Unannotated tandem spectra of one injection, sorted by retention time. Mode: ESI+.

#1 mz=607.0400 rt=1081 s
[323.304, 88] [337.175, 88] [357.007, 89] [377.305, 87] [424.919, 80] [427.160, 97] [461.110, 116] [519.288, 199]
[525.237, 189] [543.257, 315] [549.412, 121] [552.309, 95] [553.196, 92] [560.938, 364] [563.241, 130] [565.164, 82]
[570.459, 201] [571.125, 287] [578.493, 103] [588.110, 521] [589.093, 1000] [589.828, 135]

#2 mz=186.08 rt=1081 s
[59.948, 40] [98.135, 13] [108.905, 10] [123.993, 19] [125.969, 142] [138.017, 61] [140.037, 53] [141.914, 43]
[143.977, 263] [150.042, 19] [150.902, 14] [155.927, 39] [157.994, 24] [167.941, 1000] [169.049, 41] [171.082, 11]

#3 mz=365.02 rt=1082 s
[106.975, 54] [124.996, 151] [153.156, 30] [195.040, 43] [202.097, 44] [220.021, 47] [236.946, 88] [248.003, 157]
[249.067, 63] [301.177, 49] [305.216, 41] [306.924, 163] [311.126, 40] [319.150, 168] [320.238, 34] [321.184, 39]
[323.032, 125] [328.090, 44] [329.095, 188] [346.183, 361] [347.011, 1000] [348.048, 35]

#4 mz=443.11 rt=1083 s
[173.131, 42] [297.089, 292] [298.238, 134] [315.156, 723] [316.072, 87] [341.213, 39] [363.204, 62] [372.199, 48]
[379.198, 222] [382.177, 47] [383.163, 52] [396.332, 47] [397.046, 182] [398.138, 59] [399.061, 138] [400.382, 41]
[406.141, 65] [407.085, 190] [411.177, 42] [412.769, 39] [424.187, 265] [425.044, 1000]

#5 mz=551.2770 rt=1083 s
[263.159, 48] [331.039, 39] [348.889, 29] [403.161, 30] [415.288, 43] [441.468, 31] [443.116, 34] [469.185, 79]
[475.302, 33] [477.298, 30] [487.275, 33] [491.229, 31] [497.380, 35] [505.176, 101] [506.145, 98] [507.187, 99]
[514.814, 248] [515.371, 37] [516.226, 98] [532.348, 88] [533.119, 1000] [533.898, 78]

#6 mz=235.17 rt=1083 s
[120.937, 23] [133.059, 58] [134.887, 30] [147.017, 26] [149.071, 42] [151.036, 37] [159.089, 33] [161.036, 79]
[163.135, 41] [171.037, 19] [173.139, 33] [175.087, 345] [176.071, 18] [177.115, 34] [179.076, 188] [189.060, 100]
[191.110, 63] [193.120, 135] [199.248, 34] [207.066, 100] [217.093, 1000] [218.076, 59]

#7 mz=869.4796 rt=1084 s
[381.348, 89] [383.173, 39] [450.373, 58] [454.216, 41] [468.337, 60] [522.285, 40] [577.384, 44] [605.206, 143]
[631.283, 50] [636.374, 127] [646.298, 63] [647.290, 58] [655.325, 87] [664.403, 194] [673.544, 298] [713.338, 50]
[825.339, 41] [833.511, 55] [834.693, 41] [841.352, 156] [850.730, 78] [851.409, 1000]

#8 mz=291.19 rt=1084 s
[153.073, 22] [163.025, 43] [183.063, 29] [193.019, 23] [197.208, 22] [203.117, 32] [207.083, 37] [213.080, 61]
[216.985, 26] [219.034, 32] [227.107, 46] [229.216, 24] [231.114, 93] [233.127, 28] [245.094, 145] [246.195, 25]
[247.141, 28] [249.063, 38] [255.164, 151] [263.179, 103] [273.068, 1000] [274.121, 95]

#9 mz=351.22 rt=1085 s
[159.064, 22] [171.007, 17] [207.113, 21] [224.014, 17] [233.164, 17] [237.113, 19] [247.208, 25] [252.091, 22]
[271.231, 20] [276.923, 24] [287.139, 36] [291.237, 43] [297.197, 37] [305.085, 159] [306.234, 34] [307.165, 51]
[309.032, 37] [315.139, 134] [319.049, 72] [323.076, 28] [333.075, 1000] [334.245, 74]

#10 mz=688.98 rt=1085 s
[384.325, 44] [461.317, 44] [465.498, 42] [476.990, 40] [561.717, 57] [583.451, 48] [606.394, 44] [607.088, 54]
[616.169, 42] [625.088, 67] [626.367, 53] [627.230, 78] [631.417, 40] [635.204, 193] [643.090, 77] [644.349, 76]
[645.318, 227] [652.004, 87] [652.713, 127] [653.321, 152] [670.086, 820] [671.065, 1000]

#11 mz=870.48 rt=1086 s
[436.352, 46] [450.335, 37] [469.164, 49] [602.991, 35] [606.454, 65] [630.898, 48] [631.662, 48] [637.022, 35]
[646.025, 55] [648.146, 54] [655.290, 78] [656.345, 82] [664.266, 65] [665.544, 117] [674.379, 169] [675.496, 36]
[834.461, 68] [835.409, 59] [842.456, 92] [851.645, 260] [852.479, 1000] [853.380, 72]

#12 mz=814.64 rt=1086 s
[251.289, 131] [345.030, 132] [424.198, 128] [446.219, 219] [477.735, 225] [576.674, 278] [600.496, 217] [670.008, 131]
[674.924, 270] [695.587, 232] [728.426, 244] [730.444, 128] [734.535, 150] [749.568, 486] [751.275, 159] [756.111, 161]
[768.157, 161] [769.031, 158] [770.361, 447] [777.657, 136] [782.017, 333] [796.218, 1000]

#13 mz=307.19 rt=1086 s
[166.983, 25] [205.129, 31] [209.104, 25] [212.134, 25] [217.261, 27] [229.171, 27] [233.002, 35] [243.243, 48]
[245.240, 68] [247.170, 102] [251.123, 40] [253.292, 30] [261.071, 193] [262.195, 26] [263.256, 32] [265.046, 26]
[271.131, 150] [275.216, 39] [279.063, 36] [288.135, 32] [289.102, 1000] [290.214, 37]

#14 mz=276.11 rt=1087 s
[133.943, 47] [146.965, 44] [160.992, 59] [166.213, 50] [180.000, 39] [188.038, 42] [191.101, 61] [205.183, 66]
[216.103, 87] [217.141, 60] [218.107, 61] [229.133, 125] [230.279, 184] [230.960, 71] [232.181, 98] [234.087, 231]
[241.244, 43] [244.082, 50] [248.106, 206] [257.114, 107] [258.074, 1000] [259.092, 166]

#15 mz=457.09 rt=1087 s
[265.167, 79] [283.263, 31] [293.092, 121] [311.113, 118] [329.106, 197] [343.209, 55] [357.323, 43] [358.712, 32]
[393.125, 153] [396.122, 40] [396.996, 51] [409.959, 36] [411.266, 160] [412.993, 50] [420.106, 168] [421.034, 251]
[425.248, 47] [426.344, 57] [428.993, 66] [438.171, 317] [439.123, 1000] [440.198, 39]

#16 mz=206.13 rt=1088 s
[70.960, 21] [80.893, 76] [82.990, 35] [85.868, 21] [92.959, 62] [95.010, 98] [96.916, 94] [99.927, 32]
[106.982, 156] [109.064, 51] [110.891, 79] [114.072, 122] [134.960, 762] [150.057, 19] [153.059, 1000] [159.977, 32]
[162.084, 62] [164.111, 43] [170.074, 557] [178.060, 135] [188.112, 244] [189.165, 50]

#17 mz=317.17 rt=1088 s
[163.105, 42] [173.159, 24] [202.792, 25] [215.033, 56] [219.109, 36] [230.947, 26] [237.193, 33] [239.122, 45]
[243.050, 35] [253.031, 66] [255.151, 47] [257.099, 197] [259.036, 67] [271.129, 279] [272.167, 31] [273.167, 59]
[275.234, 60] [281.130, 172] [285.144, 56] [289.258, 38] [299.114, 1000] [300.228, 33]

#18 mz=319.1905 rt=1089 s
[172.883, 38] [189.050, 58] [191.029, 32] [205.030, 31] [217.101, 28] [221.058, 21] [227.166, 31] [228.894, 25]
[231.045, 23] [241.207, 42] [245.194, 58] [255.269, 80] [257.260, 25] [259.060, 135] [261.032, 53] [263.231, 44]
[273.210, 204] [275.197, 85] [277.110, 41] [283.230, 195] [290.997, 95] [301.103, 1000]

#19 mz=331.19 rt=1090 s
[186.161, 25] [191.180, 27] [203.236, 23] [219.148, 19] [231.134, 17] [232.025, 17] [233.223, 28] [247.156, 21]
[249.214, 20] [253.131, 41] [257.129, 40] [267.135, 49] [269.176, 34] [271.107, 89] [275.156, 77] [285.209, 174]
[287.231, 32] [295.202, 134] [299.237, 21] [303.108, 78] [313.100, 1000] [322.245, 19]

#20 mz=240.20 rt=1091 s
[95.120, 65] [99.876, 31] [128.136, 244] [134.935, 45] [144.923, 36] [153.856, 33] [163.125, 23] [165.965, 41]
[171.104, 20] [180.059, 91] [187.119, 224] [194.134, 61] [194.971, 102] [197.941, 90] [204.212, 83] [205.229, 156]
[207.988, 38] [211.076, 29] [212.160, 156] [222.048, 1000] [223.060, 728] [225.280, 20]

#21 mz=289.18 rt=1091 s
[150.962, 27] [173.157, 31] [175.108, 36] [189.223, 29] [192.979, 25] [203.261, 29] [211.189, 24] [212.974, 27]
[225.085, 48] [227.059, 35] [229.148, 150] [231.155, 41] [233.068, 45] [239.008, 26] [243.140, 159] [245.226, 38]
[247.046, 40] [253.192, 100] [256.963, 37] [261.118, 67] [271.082, 1000] [272.104, 37]

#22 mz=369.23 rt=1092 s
[151.110, 35] [212.924, 37] [243.103, 32] [277.243, 33] [285.327, 33] [291.094, 64] [295.219, 55] [305.325, 28]
[308.155, 29] [309.164, 55] [312.962, 425] [323.177, 140] [325.245, 173] [327.215, 49] [333.104, 190] [337.094, 79]
[339.228, 66] [340.335, 36] [341.354, 120] [350.266, 30] [351.059, 1000] [352.112, 103]

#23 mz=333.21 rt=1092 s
[203.199, 28] [205.205, 49] [215.153, 25] [219.031, 27] [223.075, 27] [227.018, 33] [233.128, 31] [241.179, 40]
[245.031, 24] [249.210, 24] [251.171, 44] [255.201, 33] [269.181, 58] [271.203, 63] [273.178, 100] [275.192, 31]
[287.239, 162] [289.250, 54] [297.130, 192] [301.067, 52] [315.104, 1000] [316.093, 43]

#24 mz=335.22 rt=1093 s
[165.066, 36] [199.220, 26] [205.145, 21] [207.156, 48] [219.109, 21] [225.084, 23] [233.105, 33] [245.278, 25]
[247.295, 25] [252.985, 22] [255.230, 41] [261.112, 27] [271.161, 88] [273.227, 27] [275.007, 68] [279.156, 21]
[289.117, 155] [291.157, 54] [293.032, 35] [299.061, 180] [307.014, 47] [317.152, 1000]

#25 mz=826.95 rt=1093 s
[343.112, 83] [359.083, 193] [371.160, 79] [433.153, 213] [496.185, 189] [593.178, 85] [666.168, 123] [673.532, 77]
[700.362, 73] [721.292, 72] [726.161, 84] [732.841, 72] [755.134, 132] [761.873, 87] [768.748, 171] [771.948, 279]
[781.065, 169] [782.378, 268] [788.682, 145] [798.065, 110] [808.084, 136] [809.141, 1000]

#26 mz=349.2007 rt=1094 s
[187.100, 22] [203.094, 25] [215.154, 20] [221.069, 41] [247.004, 91] [252.787, 37] [257.203, 57] [265.064, 79]
[267.067, 54] [275.120, 68] [277.073, 81] [284.982, 61] [286.959, 44] [289.065, 84] [303.134, 187] [304.055, 49]
[305.201, 35] [307.069, 32] [313.232, 178] [321.214, 60] [331.149, 1000] [332.170, 45]

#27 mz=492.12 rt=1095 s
[194.993, 57] [337.078, 220] [346.273, 139] [365.286, 85] [392.284, 134] [393.889, 67] [403.267, 77] [428.061, 125]
[429.073, 235] [431.894, 62] [446.269, 92] [447.109, 371] [448.166, 108] [455.422, 470] [456.312, 112] [457.043, 101]
[457.651, 71] [460.232, 66] [463.959, 58] [473.145, 402] [474.168, 1000] [475.123, 502]

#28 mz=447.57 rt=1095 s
[235.204, 39] [249.186, 43] [293.035, 94] [301.060, 46] [319.144, 72] [320.328, 54] [357.253, 51] [373.232, 62]
[375.260, 73] [383.099, 93] [385.349, 40] [387.322, 48] [388.392, 39] [401.099, 176] [402.187, 78] [403.286, 111]
[404.284, 112] [411.249, 394] [415.319, 64] [429.067, 1000] [429.801, 86] [430.353, 161]

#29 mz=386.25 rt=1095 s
[200.149, 24] [259.304, 31] [270.137, 39] [282.212, 37] [308.155, 26] [309.217, 25] [312.957, 510] [322.376, 41]
[323.288, 63] [328.211, 78] [340.167, 30] [341.212, 86] [342.067, 29] [343.701, 56] [350.211, 81] [353.886, 27]
[356.310, 43] [357.997, 68] [358.690, 42] [368.188, 604] [369.155, 1000] [377.795, 36]

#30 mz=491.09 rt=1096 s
[326.863, 41] [337.105, 70] [345.179, 76] [363.126, 98] [398.174, 76] [409.041, 51] [411.130, 71] [414.986, 41]
[427.018, 106] [428.061, 83] [429.280, 79] [430.334, 114] [431.450, 40] [445.181, 119] [454.214, 40] [454.768, 78]
[455.271, 182] [456.412, 49] [463.341, 62] [472.363, 129] [473.064, 1000] [474.036, 66]

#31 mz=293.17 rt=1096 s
[159.157, 28] [177.027, 33] [195.171, 26] [201.025, 26] [205.149, 33] [207.147, 47] [215.105, 30] [219.182, 126]
[220.105, 84] [223.201, 33] [229.231, 34] [231.199, 37] [233.142, 41] [235.089, 28] [237.119, 42] [247.235, 172]
[249.088, 66] [257.078, 110] [261.107, 47] [265.274, 77] [275.055, 1000] [276.017, 57]

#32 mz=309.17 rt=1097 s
[134.989, 25] [151.047, 25] [161.150, 53] [199.213, 26] [215.028, 39] [235.162, 44] [245.069, 53] [246.920, 38]
[249.248, 84] [251.183, 34] [254.963, 48] [263.140, 141] [263.910, 36] [265.105, 37] [267.012, 25] [273.010, 197]
[277.058, 26] [280.066, 31] [281.121, 94] [290.242, 73] [291.053, 1000] [292.265, 49]

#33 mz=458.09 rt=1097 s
[275.214, 73] [294.228, 100] [311.115, 41] [311.979, 57] [313.292, 44] [315.046, 146] [329.077, 121] [330.147, 185]
[330.928, 62] [356.207, 38] [365.058, 35] [395.178, 50] [397.268, 76] [411.206, 99] [412.209, 109] [413.165, 143]
[414.315, 50] [421.207, 94] [422.024, 141] [439.114, 1000] [440.113, 592] [441.059, 81]

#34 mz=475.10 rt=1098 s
[329.288, 78] [345.121, 38] [347.188, 81] [369.158, 33] [373.311, 34] [393.308, 74] [401.259, 40] [411.070, 142]
[412.111, 35] [413.220, 70] [415.206, 39] [417.137, 33] [419.111, 38] [421.202, 48] [428.104, 62] [429.157, 210]
[430.189, 110] [431.115, 52] [438.146, 112] [439.134, 402] [456.291, 604] [457.114, 1000]

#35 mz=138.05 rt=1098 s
[56.086, 47] [81.115, 41] [94.000, 10] [94.997, 77] [95.935, 906] [96.913, 373] [109.135, 34] [109.937, 252]
[119.833, 166] [121.083, 303] [122.988, 63] [138.048, 1000]

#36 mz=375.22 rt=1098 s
[189.046, 30] [211.145, 39] [227.236, 32] [239.082, 33] [241.988, 32] [247.018, 49] [248.309, 59] [311.088, 31]
[313.227, 69] [315.174, 63] [327.324, 37] [328.191, 33] [329.022, 147] [331.056, 146] [332.207, 53] [339.086, 243]
[343.054, 84] [345.187, 31] [347.155, 68] [356.206, 106] [357.133, 1000] [358.095, 64]

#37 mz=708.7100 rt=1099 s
[326.972, 103] [349.911, 134] [364.442, 172] [389.087, 145] [474.473, 99] [491.959, 150] [498.907, 137] [544.194, 144]
[581.083, 106] [588.469, 105] [602.259, 131] [628.098, 211] [629.116, 177] [647.524, 108] [649.977, 100] [664.154, 203]
[672.980, 510] [689.995, 1000] [690.577, 586] [691.377, 789] [699.435, 140] [708.719, 107]

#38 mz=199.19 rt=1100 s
[81.012, 196] [82.884, 134] [93.036, 136] [95.047, 80] [96.952, 73] [97.939, 126] [99.007, 205] [107.080, 77]
[111.057, 94] [113.976, 79] [121.040, 87] [125.066, 91] [127.940, 131] [135.093, 126] [153.864, 81] [157.039, 268]
[157.865, 74] [163.112, 407] [171.069, 296] [181.054, 1000] [182.016, 164] [184.171, 140]

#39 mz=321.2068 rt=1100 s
[189.153, 23] [190.973, 29] [194.129, 54] [195.161, 24] [217.190, 40] [221.085, 22] [225.151, 22] [232.937, 22]
[243.129, 44] [247.106, 39] [257.105, 61] [261.070, 83] [263.081, 32] [265.231, 45] [267.268, 42] [275.154, 230]
[277.136, 27] [285.178, 151] [289.001, 76] [293.145, 70] [303.092, 1000] [304.136, 29]

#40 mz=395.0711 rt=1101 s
[123.136, 67] [135.024, 34] [141.068, 32] [147.128, 36] [151.012, 179] [161.181, 53] [165.048, 44] [167.110, 53]
[169.043, 383] [179.097, 40] [193.078, 76] [197.156, 34] [207.076, 36] [217.139, 47] [235.043, 274] [253.085, 275]
[267.162, 1000] [330.986, 31] [349.198, 62] [359.269, 43] [376.141, 46] [377.032, 145]

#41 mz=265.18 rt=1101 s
[159.143, 20] [160.955, 40] [165.000, 25] [176.947, 18] [187.074, 109] [189.078, 18] [191.178, 53] [194.979, 25]
[201.110, 44] [203.128, 37] [205.117, 120] [206.062, 28] [207.181, 38] [209.155, 26] [219.125, 168] [221.001, 85]
[223.082, 25] [229.191, 75] [233.101, 22] [237.106, 74] [247.083, 1000] [248.058, 65]

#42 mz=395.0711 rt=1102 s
[142.011, 68] [151.139, 109] [152.010, 73] [162.079, 58] [169.112, 193] [170.057, 212] [180.150, 77] [190.157, 61]
[194.059, 59] [236.182, 263] [254.136, 166] [267.163, 107] [268.096, 1000] [333.032, 138] [349.155, 64] [350.211, 136]
[351.020, 247] [359.380, 104] [360.985, 68] [377.084, 485] [378.151, 541] [379.083, 146]

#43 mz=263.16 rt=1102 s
[147.003, 30] [163.169, 39] [166.964, 42] [173.055, 20] [177.219, 18] [185.139, 61] [187.226, 19] [189.054, 48]
[195.043, 18] [203.030, 97] [205.193, 46] [207.171, 58] [217.081, 158] [219.165, 45] [220.127, 44] [221.086, 119]
[227.123, 88] [231.041, 38] [235.191, 104] [245.127, 1000] [245.982, 68] [247.935, 27]

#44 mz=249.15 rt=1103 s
[123.127, 37] [147.077, 50] [161.053, 43] [165.022, 32] [174.995, 73] [177.100, 44] [179.092, 41] [187.024, 30]
[189.154, 125] [190.074, 48] [190.960, 56] [193.048, 34] [203.005, 250] [204.034, 52] [205.085, 79] [207.033, 78]
[213.056, 95] [217.232, 25] [221.010, 117] [228.047, 24] [231.038, 1000] [232.059, 81]

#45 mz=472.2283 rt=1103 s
[205.982, 179] [260.233, 67] [267.970, 391] [269.107, 103] [272.935, 76] [384.236, 90] [391.374, 122] [398.348, 83]
[408.077, 67] [409.241, 199] [411.424, 162] [425.201, 106] [426.144, 192] [426.745, 110] [427.342, 294] [428.258, 102]
[435.374, 171] [436.187, 167] [444.234, 72] [453.196, 1000] [454.149, 720] [455.179, 227]

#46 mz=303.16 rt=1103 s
[150.910, 46] [159.197, 39] [177.161, 32] [183.118, 33] [187.019, 29] [190.877, 29] [201.071, 89] [203.120, 155]
[219.126, 42] [225.121, 74] [227.013, 200] [229.070, 34] [239.087, 44] [243.073, 254] [245.068, 432] [257.139, 101]
[259.089, 38] [261.045, 952] [267.146, 175] [275.162, 97] [285.069, 1000] [286.100, 46]

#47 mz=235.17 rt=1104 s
[120.934, 27] [122.978, 71] [123.988, 34] [137.030, 26] [149.042, 33] [151.120, 26] [159.150, 39] [161.141, 57]
[163.028, 31] [165.025, 42] [175.160, 238] [177.102, 70] [179.125, 261] [189.107, 224] [191.176, 42] [193.182, 123]
[199.123, 47] [203.150, 94] [207.251, 115] [217.115, 1000] [218.023, 59] [220.108, 27]

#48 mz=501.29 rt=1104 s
[183.095, 38] [257.138, 35] [301.257, 39] [343.198, 33] [373.174, 495] [374.024, 43] [413.013, 33] [419.221, 64]
[421.129, 55] [437.238, 83] [438.126, 58] [438.968, 66] [441.177, 55] [454.744, 61] [455.348, 105] [456.091, 76]
[457.079, 38] [465.239, 206] [473.380, 47] [482.288, 57] [483.081, 1000] [484.056, 39]

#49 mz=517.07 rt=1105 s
[276.736, 23] [285.227, 22] [375.278, 28] [389.225, 97] [389.981, 39] [435.875, 22] [437.133, 23] [441.216, 35]
[443.333, 43] [453.138, 140] [454.078, 39] [455.179, 68] [463.349, 31] [470.297, 39] [471.082, 242] [472.165, 54]
[473.301, 53] [480.466, 58] [481.176, 129] [489.171, 67] [498.150, 161] [499.105, 1000]

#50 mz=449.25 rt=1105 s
[329.085, 41] [331.315, 30] [343.259, 32] [361.201, 41] [367.335, 63] [369.183, 67] [385.162, 134] [386.149, 36]
[387.142, 53] [388.760, 30] [389.411, 130] [391.142, 29] [395.224, 75] [403.044, 175] [405.138, 129] [413.118, 120]
[416.912, 57] [421.068, 33] [422.080, 30] [430.294, 100] [431.087, 1000] [431.953, 70]

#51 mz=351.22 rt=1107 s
[129.062, 19] [165.142, 24] [205.085, 49] [216.276, 20] [263.129, 32] [273.171, 60] [279.123, 21] [287.218, 27]
[291.088, 46] [293.188, 19] [295.234, 25] [297.141, 29] [301.000, 31] [303.209, 21] [305.243, 141] [306.047, 51]
[315.110, 184] [319.338, 37] [324.352, 25] [332.250, 52] [333.108, 1000] [333.983, 32]

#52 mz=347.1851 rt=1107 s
[175.097, 27] [181.038, 35] [201.159, 28] [209.037, 97] [247.044, 75] [265.150, 376] [267.245, 33] [269.106, 36]
[273.001, 54] [275.310, 27] [283.264, 53] [287.111, 63] [288.999, 27] [293.046, 32] [301.196, 109] [302.021, 33]
[303.142, 23] [311.196, 173] [312.259, 32] [319.136, 25] [329.091, 1000] [330.305, 26]

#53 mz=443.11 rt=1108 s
[158.964, 27] [279.211, 38] [297.174, 213] [298.223, 87] [305.095, 37] [315.209, 251] [317.341, 32] [327.108, 31]
[361.208, 49] [379.050, 76] [380.295, 26] [381.203, 55] [395.060, 43] [397.106, 164] [398.159, 57] [399.155, 49]
[407.116, 165] [410.215, 25] [413.035, 31] [424.135, 264] [425.051, 1000] [426.123, 44]

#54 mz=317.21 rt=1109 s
[158.151, 26] [187.190, 68] [189.082, 33] [195.020, 24] [197.093, 28] [203.171, 32] [239.202, 37] [243.116, 61]
[253.248, 96] [257.178, 107] [259.212, 38] [261.190, 72] [263.015, 33] [267.050, 24] [271.167, 264] [272.265, 41]
[273.233, 27] [275.024, 53] [281.092, 125] [285.195, 60] [289.105, 55] [299.054, 1000]

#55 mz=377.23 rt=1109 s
[134.877, 34] [177.063, 29] [207.136, 29] [221.087, 26] [249.051, 47] [271.217, 29] [275.170, 26] [281.273, 24]
[299.307, 22] [306.258, 24] [313.227, 98] [323.334, 26] [331.026, 342] [332.144, 151] [333.010, 39] [334.018, 41]
[341.172, 112] [345.287, 24] [348.968, 41] [358.267, 84] [359.073, 1000] [360.107, 68]

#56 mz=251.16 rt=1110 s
[108.984, 26] [121.040, 17] [151.199, 22] [177.004, 81] [178.947, 17] [183.157, 22] [187.063, 30] [189.202, 21]
[191.149, 94] [193.077, 20] [195.249, 58] [197.242, 22] [203.250, 17] [205.156, 157] [207.111, 83] [209.039, 74]
[215.073, 51] [220.955, 18] [223.113, 114] [233.073, 1000] [234.148, 31] [236.161, 34]

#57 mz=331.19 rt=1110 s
[159.107, 26] [177.031, 23] [203.144, 61] [203.899, 26] [205.132, 24] [221.187, 29] [229.092, 23] [243.117, 45]
[251.011, 29] [257.122, 44] [266.958, 61] [269.169, 73] [270.996, 71] [276.966, 32] [285.167, 172] [287.102, 89]
[289.151, 33] [295.076, 150] [299.051, 42] [303.345, 24] [313.127, 1000] [314.171, 55]

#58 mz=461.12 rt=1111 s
[297.056, 36] [313.146, 38] [315.102, 62] [333.232, 73] [334.207, 90] [347.203, 45] [361.228, 32] [379.128, 36]
[388.244, 41] [397.211, 69] [400.243, 44] [400.950, 46] [407.104, 41] [414.147, 41] [415.148, 256] [417.274, 108]
[424.108, 87] [425.180, 213] [428.955, 37] [442.132, 316] [443.078, 1000] [444.050, 30]

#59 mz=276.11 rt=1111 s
[80.992, 32] [137.985, 48] [147.967, 40] [164.022, 48] [168.058, 68] [188.213, 33] [202.067, 117] [203.177, 47]
[215.027, 40] [216.145, 89] [217.027, 93] [230.118, 222] [232.093, 50] [234.073, 115] [240.848, 66] [244.085, 52]
[247.274, 107] [248.139, 370] [249.048, 55] [257.271, 113] [258.025, 1000] [259.078, 60]

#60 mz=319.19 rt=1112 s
[177.200, 22] [189.094, 22] [203.109, 25] [216.964, 25] [221.143, 37] [229.996, 33] [237.180, 24] [239.035, 32]
[247.021, 24] [249.168, 24] [255.230, 53] [257.181, 33] [259.132, 79] [260.920, 25] [265.159, 24] [273.129, 242]
[277.143, 22] [283.071, 177] [287.220, 25] [291.252, 52] [301.117, 1000] [302.134, 29]

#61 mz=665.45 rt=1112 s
[415.300, 55] [448.826, 65] [501.513, 44] [533.096, 62] [534.013, 57] [537.529, 132] [541.921, 65] [549.320, 103]
[564.055, 96] [565.358, 124] [576.614, 70] [578.316, 75] [596.921, 60] [602.181, 65] [603.302, 55] [605.660, 57]
[611.398, 56] [619.438, 207] [627.619, 86] [629.154, 166] [647.088, 1000] [648.109, 245]

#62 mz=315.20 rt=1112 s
[132.944, 49] [145.098, 42] [158.940, 40] [187.234, 42] [189.017, 36] [205.107, 38] [212.993, 38] [216.919, 35]
[227.045, 33] [241.076, 117] [251.006, 110] [255.075, 118] [257.100, 35] [259.017, 34] [269.207, 196] [271.197, 75]
[273.322, 32] [279.194, 135] [283.116, 38] [287.083, 108] [297.109, 1000] [298.166, 36]

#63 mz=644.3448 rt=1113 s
[245.180, 139] [257.062, 127] [283.113, 240] [296.229, 93] [301.234, 622] [333.372, 97] [479.914, 91] [517.095, 102]
[561.969, 248] [563.150, 170] [580.061, 364] [580.848, 220] [581.453, 104] [582.289, 89] [583.308, 204] [590.918, 165]
[598.831, 154] [608.412, 158] [608.997, 157] [612.169, 192] [626.201, 1000] [627.093, 409]

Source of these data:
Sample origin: Ircinia campana
MS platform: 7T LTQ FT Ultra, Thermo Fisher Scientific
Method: reverse phase LC, positive ESI, FT-ICR
Material: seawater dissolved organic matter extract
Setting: near-shore hard bottom reef
Treatment: inhalant reef water
Title: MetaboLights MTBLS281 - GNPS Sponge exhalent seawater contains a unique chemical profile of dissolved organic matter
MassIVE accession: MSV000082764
